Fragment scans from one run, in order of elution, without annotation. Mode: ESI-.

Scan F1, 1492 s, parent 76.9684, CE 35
- 76.9684,999
- 75.9607,53

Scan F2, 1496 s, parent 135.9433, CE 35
- 109.9403,999
- 135.9433,683

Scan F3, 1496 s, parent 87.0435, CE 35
- 87.0435,999
- 57.8147,31
- 64.5893,28
- 66.2154,28
- 65.5921,25

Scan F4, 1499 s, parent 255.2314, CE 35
- 255.2315,999
- 127.9002,6
- 61.9947,5
- 70.0016,5

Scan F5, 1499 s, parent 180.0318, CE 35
- 180.0319,999
- 79.9557,261
- 80.9636,155
- 58.0282,32
- 83.9835,24
- 88.9950,23
- 51.9049,21

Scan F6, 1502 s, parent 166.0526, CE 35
- 166.0527,999
- 79.9557,342
- 80.9636,25

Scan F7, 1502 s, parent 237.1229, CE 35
- 237.1232,999
- 193.1325,159
- 139.9921,14
- 51.0545,12

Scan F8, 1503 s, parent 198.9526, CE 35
- 198.9524,999
- 128.9953,445
- 180.9418,250
- 83.0163,113
- 82.9988,113
- 93.0694,107

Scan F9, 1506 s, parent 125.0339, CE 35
- 125.0339,999
- 91.1663,224
- 69.1215,134
- 109.6813,134
- 97.2090,130
- 84.8441,130
- 119.7112,128
- 120.2575,121
- 51.0703,119
- 75.3043,116
- 50.2505,102

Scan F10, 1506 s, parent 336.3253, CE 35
- 336.3257,999
- 58.0281,74
- 135.9781,16
- 132.1736,14

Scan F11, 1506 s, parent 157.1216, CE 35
- 157.1217,999
- 113.0591,144
- 129.0541,24

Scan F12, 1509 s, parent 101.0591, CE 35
- 101.0591,999
- 56.9942,22
- 89.2108,15
- 90.6199,14
- 84.4000,13
- 60.5521,11

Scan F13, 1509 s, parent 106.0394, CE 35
- 106.0394,999
- 65.0130,134
- 64.0176,81
- 73.0686,20

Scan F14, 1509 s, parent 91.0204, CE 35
- 74.9892,999
- 91.0204,191
- 75.9606,101

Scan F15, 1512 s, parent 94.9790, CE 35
- 76.9685,999
- 94.9790,477

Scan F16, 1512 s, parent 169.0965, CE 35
- 169.0967,999
- 71.0122,57
- 125.0955,22
- 143.8786,21
- 68.0126,19
- 58.9020,18

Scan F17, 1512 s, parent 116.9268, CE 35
- 116.9267,999
- 99.9241,170
- 73.0277,46
- 91.1013,12

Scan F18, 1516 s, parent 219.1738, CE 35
- 219.1738,999
- 102.9524,12
- 88.1059,11

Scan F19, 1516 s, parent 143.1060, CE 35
- 143.1060,999
- 99.0434,232
- 115.0384,45
- 90.9524,37
- 66.9398,28

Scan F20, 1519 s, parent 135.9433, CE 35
- 109.9404,999
- 135.9433,691

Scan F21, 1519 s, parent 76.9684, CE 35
- 76.9684,999
- 75.9606,58

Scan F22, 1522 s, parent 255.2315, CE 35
- 255.2315,999
- 166.0526,13
- 81.1069,5

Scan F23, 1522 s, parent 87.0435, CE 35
- 87.0435,999

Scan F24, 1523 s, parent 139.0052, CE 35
- 139.0052,999
- 79.9557,185
- 80.9635,61

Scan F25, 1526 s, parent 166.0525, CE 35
- 166.0526,999
- 79.9557,361
- 80.9635,30

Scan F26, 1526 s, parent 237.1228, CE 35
- 237.1230,999
- 193.1333,123
- 167.8794,15
- 197.9832,12

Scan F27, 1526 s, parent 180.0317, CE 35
- 180.0316,999
- 79.9557,334
- 80.9632,104
- 135.9164,43
- 58.0281,34

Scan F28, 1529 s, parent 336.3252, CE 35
- 336.3257,999
- 58.0281,59
- 317.8899,27
- 290.9310,18

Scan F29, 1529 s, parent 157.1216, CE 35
- 157.1217,999
- 113.0590,110
- 129.0538,24
- 130.0397,20
- 134.9727,20
- 90.9694,19
- 74.9936,16

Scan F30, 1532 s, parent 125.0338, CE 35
- 125.0339,999
- 103.8854,141
- 51.1725,140
- 94.7734,128
- 67.5276,127
- 70.1532,119
- 70.4884,111
- 56.9626,108
- 58.3713,105
- 50.5684,100

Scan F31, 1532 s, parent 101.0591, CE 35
- 101.0591,999
- 60.9914,22
- 56.9943,15
- 70.8969,14

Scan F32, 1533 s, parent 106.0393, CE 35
- 106.0393,999
- 65.0129,124
- 64.0178,98
- 69.0085,26
- 51.9911,16

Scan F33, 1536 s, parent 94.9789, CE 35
- 76.9685,999
- 94.9790,492

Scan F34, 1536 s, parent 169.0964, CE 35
- 169.0966,999
- 71.0121,87
- 125.0958,30
- 81.9515,24

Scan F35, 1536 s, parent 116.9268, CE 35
- 116.9267,999
- 99.9241,176
- 73.0278,72
- 100.9171,13
- 102.0519,12

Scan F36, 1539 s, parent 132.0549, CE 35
- 115.9188,999
- 83.1991,589
- 86.9438,573
- 54.8662,540
- 65.5438,532
- 61.5703,524
- 51.1299,465

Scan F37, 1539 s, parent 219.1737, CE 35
- 219.1739,999
- 91.9827,10
- 138.9274,10
- 164.1315,10
- 64.0559,9
- 55.0221,8
- 52.0034,8

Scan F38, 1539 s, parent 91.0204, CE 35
- 74.9892,999
- 91.0205,180
- 75.9607,90

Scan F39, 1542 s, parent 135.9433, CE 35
- 109.9403,999
- 135.9434,755

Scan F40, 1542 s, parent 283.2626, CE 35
- 283.2628,999
- 277.2963,11

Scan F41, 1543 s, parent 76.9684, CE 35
- 76.9684,999
- 75.9606,54

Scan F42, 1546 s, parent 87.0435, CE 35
- 87.0435,999
- 83.3334,38
- 76.7136,37
- 59.9074,36
- 75.2451,36
- 60.2244,36
- 77.7486,35
- 69.4572,35
- 56.9835,32

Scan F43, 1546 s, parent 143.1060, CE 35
- 143.1060,999
- 99.0436,191
- 129.1059,35

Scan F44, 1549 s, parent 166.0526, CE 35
- 166.0526,999
- 79.9557,337
- 80.9636,25

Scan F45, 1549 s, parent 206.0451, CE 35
- 166.0527,999
- 79.9557,72

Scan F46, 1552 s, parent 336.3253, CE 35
- 336.3259,999
- 58.0282,50
- 126.0636,20
- 62.0667,18

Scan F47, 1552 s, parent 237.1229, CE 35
- 237.1233,999
- 193.1331,148
- 167.1322,16
- 208.8651,16
- 102.8981,14
- 152.9366,14
- 85.9750,13
- 60.0786,11
- 53.9473,10

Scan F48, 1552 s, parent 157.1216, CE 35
- 157.1217,999
- 113.0589,110
- 90.9698,32
- 130.0395,26
- 134.9710,20
- 53.0705,13

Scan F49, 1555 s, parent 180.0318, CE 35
- 180.0318,999
- 79.9556,282
- 80.9633,125
- 112.9792,28

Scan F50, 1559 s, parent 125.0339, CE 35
- 125.0339,999
- 95.0172,194

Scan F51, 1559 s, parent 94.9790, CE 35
- 76.9684,999
- 94.9790,452

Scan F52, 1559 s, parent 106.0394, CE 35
- 106.0394,999
- 65.0130,128
- 64.0177,57

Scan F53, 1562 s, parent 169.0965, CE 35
- 169.0966,999
- 71.0122,53
- 125.0956,40
- 82.0278,21
- 52.0579,18
- 56.0370,17

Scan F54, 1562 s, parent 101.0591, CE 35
- 101.0592,999
- 60.9916,16
- 56.9944,11

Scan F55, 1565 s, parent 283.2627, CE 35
- 283.2628,999
- 273.0749,9
- 109.0982,9

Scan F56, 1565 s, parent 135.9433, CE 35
- 109.9403,999
- 135.9433,713

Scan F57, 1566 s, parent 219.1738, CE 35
- 219.1739,999
- 124.4747,10

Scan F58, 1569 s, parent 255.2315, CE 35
- 255.2315,999
- 166.0528,13
- 247.7285,7
- 138.8260,7
- 166.1472,6

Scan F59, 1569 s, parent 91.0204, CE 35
- 74.9892,999
- 91.0204,200
- 75.9606,95

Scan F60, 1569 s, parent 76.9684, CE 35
- 76.9685,999
- 75.9607,54

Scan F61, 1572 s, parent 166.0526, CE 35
- 166.0527,999
- 79.9557,348
- 80.9635,23

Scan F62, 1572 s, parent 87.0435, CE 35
- 87.0435,999
- 69.3747,34

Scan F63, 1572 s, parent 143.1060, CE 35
- 143.1061,999
- 99.0435,229

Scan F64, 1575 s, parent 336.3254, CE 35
- 336.3257,999
- 58.0282,48
- 240.7241,21
- 312.6933,20
- 188.1064,20
- 123.1142,19
- 84.0145,17

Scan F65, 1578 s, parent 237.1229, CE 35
- 237.1232,999
- 193.1327,141
- 164.1196,15
- 145.1860,15
- 108.9307,14

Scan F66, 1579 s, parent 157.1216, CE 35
- 157.1218,999
- 113.0592,138
- 90.9697,43
- 113.0951,25
- 130.0394,19
- 87.0069,19
- 84.0971,18
- 93.0115,17

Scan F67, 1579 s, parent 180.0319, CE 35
- 180.0319,999
- 79.9558,263
- 80.9634,141
- 108.4937,32
- 131.5754,30
- 66.6095,30
- 55.6158,29
- 69.3391,29
- 71.7421,28
- 54.8485,24
- 60.6056,23

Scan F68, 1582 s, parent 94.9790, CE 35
- 76.9684,999
- 94.9790,501

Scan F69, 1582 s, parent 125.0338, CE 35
- 125.0341,999
- 118.8661,172
- 72.0056,143
- 56.9770,127
- 62.0263,127

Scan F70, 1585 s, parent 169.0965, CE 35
- 169.0967,999
- 71.0121,58
- 125.0954,25
- 132.1560,19
- 73.9748,17

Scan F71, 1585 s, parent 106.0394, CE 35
- 106.0394,999
- 65.0130,141
- 64.0177,73
- 71.0490,27

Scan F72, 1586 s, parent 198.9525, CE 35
- 198.9528,999
- 128.9952,437
- 180.9423,373
- 155.0693,247
- 111.0803,233
- 155.1066,192
- 189.0679,157
- 58.9056,112

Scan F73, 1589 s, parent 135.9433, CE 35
- 109.9403,999
- 135.9433,717

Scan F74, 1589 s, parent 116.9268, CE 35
- 116.9268,999
- 99.9242,199
- 73.0278,54
- 69.9744,11

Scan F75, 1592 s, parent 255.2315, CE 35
- 255.2316,999
- 166.0528,12

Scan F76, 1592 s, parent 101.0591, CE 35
- 101.0591,999
- 56.9943,15
- 74.9924,12
- 62.0443,11

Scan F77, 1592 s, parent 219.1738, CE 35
- 219.1740,999
- 176.0898,9
- 169.9971,9

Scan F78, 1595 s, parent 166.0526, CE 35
- 166.0527,999
- 79.9557,358
- 80.9636,27

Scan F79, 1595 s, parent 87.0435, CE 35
- 87.0435,999
- 82.0536,31
- 64.9733,27

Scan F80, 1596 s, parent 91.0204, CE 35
- 74.9892,999
- 91.0204,173
- 75.9606,78

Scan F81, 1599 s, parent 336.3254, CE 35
- 336.3259,999
- 58.0281,69
- 281.1978,27
- 93.1106,24
- 213.1460,22
- 132.1475,21

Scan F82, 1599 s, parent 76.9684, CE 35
- 76.9685,999
- 75.9606,55

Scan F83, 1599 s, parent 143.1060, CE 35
- 143.1059,999
- 99.0435,212
- 109.1421,37
- 74.9370,32
- 138.1360,32

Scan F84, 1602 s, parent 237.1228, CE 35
- 237.1231,999
- 193.1330,151
- 69.9056,15
- 80.0568,15
- 54.8947,12

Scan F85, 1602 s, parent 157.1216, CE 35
- 157.1217,999
- 113.0591,169
- 90.9695,62
- 114.1134,20
- 87.8754,19
- 60.9959,18
- 91.0282,18

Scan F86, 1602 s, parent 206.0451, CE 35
- 166.0527,999
- 79.9558,66

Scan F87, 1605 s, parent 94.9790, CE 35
- 76.9684,999
- 94.9790,480

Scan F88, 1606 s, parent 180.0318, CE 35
- 180.0321,999
- 79.9558,232
- 80.9636,106
- 58.0282,52
- 110.0443,26
- 99.8565,24

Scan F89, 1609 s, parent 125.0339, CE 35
- 125.0341,999
- 121.9879,173

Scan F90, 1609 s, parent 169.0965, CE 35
- 169.0967,999
- 71.0121,54
- 125.0958,31
- 82.0282,21
- 98.0332,20
- 81.9517,19
- 126.9139,17
- 97.0018,16

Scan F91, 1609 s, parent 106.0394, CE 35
- 106.0394,999
- 65.0131,144
- 64.0176,88

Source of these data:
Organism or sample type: Homo sapiens
Instrument: Thermo Q Exactive Orbitrap
Study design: Primary NK cells from human blood and mouse spleen were profiled by metabolomics either freshly isolated or after 3 days of IL-2/IL-15 culture. The design compares naive and cytokine-activated NK cells.
This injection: time: day 3; treatment: IL-2 and IL-15 stimulation; material: primary NK cells from blood
Title: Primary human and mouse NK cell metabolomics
